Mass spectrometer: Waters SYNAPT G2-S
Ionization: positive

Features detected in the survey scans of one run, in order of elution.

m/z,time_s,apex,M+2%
187.1441,553,1.4e3,-
132.0659,553,1.1e3,-
166.1081,553,1.0e3,-
252.1592,553,9.6e2,-
125.0717,553,7.5e2,-
182.0815,553,6.2e2,-
348.3268,553,5.5e2,-
343.0146,553,4.4e2,-
250.1632,553,4.1e2,-
509.3573,553,4.1e2,-
306.3065,553,3.5e2,-
837.2328,556,1.3e3,-
258.2789,556,1.0e3,-
178.0868,556,9.0e2,-
114.0557,556,8.8e2,-
213.0986,556,7.6e2,-
204.1222,556,7.5e2,-
309.2169,556,7.4e2,-
351.0955,556,7.0e2,-
510.1944,556,6.0e2,-
326.9640,556,5.9e2,-
209.1751,556,5.6e2,-
206.1400,556,5.0e2,-
297.2156,556,4.9e2,-
664.4528,556,4.7e2,-
182.1901,556,4.2e2,-
763.2264,556,4.1e2,-
311.2002,556,4.1e2,-
751.2332,556,3.8e2,-
272.1119,556,3.7e2,-
230.2475,561,1.7e3,-
341.0171,561,1.5e3,-
429.2389,561,1.1e3,-
168.1019,561,1.1e3,-
188.1285,561,1.0e3,-
381.2501,561,9.0e2,-
514.5330,561,9.0e2,-
150.1130,561,7.9e2,-
357.0668,561,7.6e2,-
110.0716,561,6.3e2,-
209.1300,561,5.3e2,-
457.2689,561,4.9e2,-
111.0561,561,4.6e2,-
208.1334,561,4.6e2,-
813.6834,561,4.6e2,-
138.0912,561,4.0e2,-
219.1364,561,3.9e2,-
307.0432,561,3.9e2,-
195.1855,561,3.3e2,-
815.7077,561,3.2e2,-
202.1438,565,1.8e3,-
114.0920,565,1.5e3,-
279.6852,565,1.3e3,-
787.6626,565,1.3e3,-
173.1287,565,1.3e3,-
375.0980,565,1.3e3,-
226.1437,565,1.0e3,-
308.1847,565,1.0e3,-
297.0218,565,8.1e2,-
721.5045,565,8.0e2,-
174.0881,565,7.9e2,-
207.0327,565,6.4e2,-
231.1812,565,6.2e2,-
252.1704,565,6.2e2,-
237.1965,565,6.2e2,-
243.1335,565,5.8e2,-
310.1815,565,5.7e2,-
211.1045,565,5.6e2,-
231.1601,565,5.4e2,-
121.0407,565,4.9e2,-
209.2018,565,4.3e2,-
266.1582,565,4.0e2,-
758.5658,569,1.4e3,-
310.1752,569,1.1e3,-
268.2633,569,1.1e3,-
815.6962,569,1.1e3,-
319.1510,569,1.1e3,-
280.1894,569,8.8e2,-
109.0770,569,8.3e2,-
688.2103,569,6.9e2,-
806.5596,569,6.0e2,-
371.2252,569,5.8e2,-
133.0869,569,5.7e2,-
283.0497,569,4.8e2,-
280.1679,569,4.2e2,-
477.2978,569,3.9e2,-
177.1121,569,3.3e2,-
357.2085,569,2.7e2,-
162.4811,578,1.6e3,-
162.3894,578,1.6e3,-
162.3123,578,1.4e3,-
162.0924,578,1.4e3,-
162.0763,578,4.5e2,-
162.4637,581,1.6e3,-
207.9886,581,1.5e3,-
318.1480,581,9.6e2,-
162.5069,581,8.9e2,-
162.5501,581,6.6e2,-
459.4735,581,3.2e2,-
162.3465,584,1.8e3,-
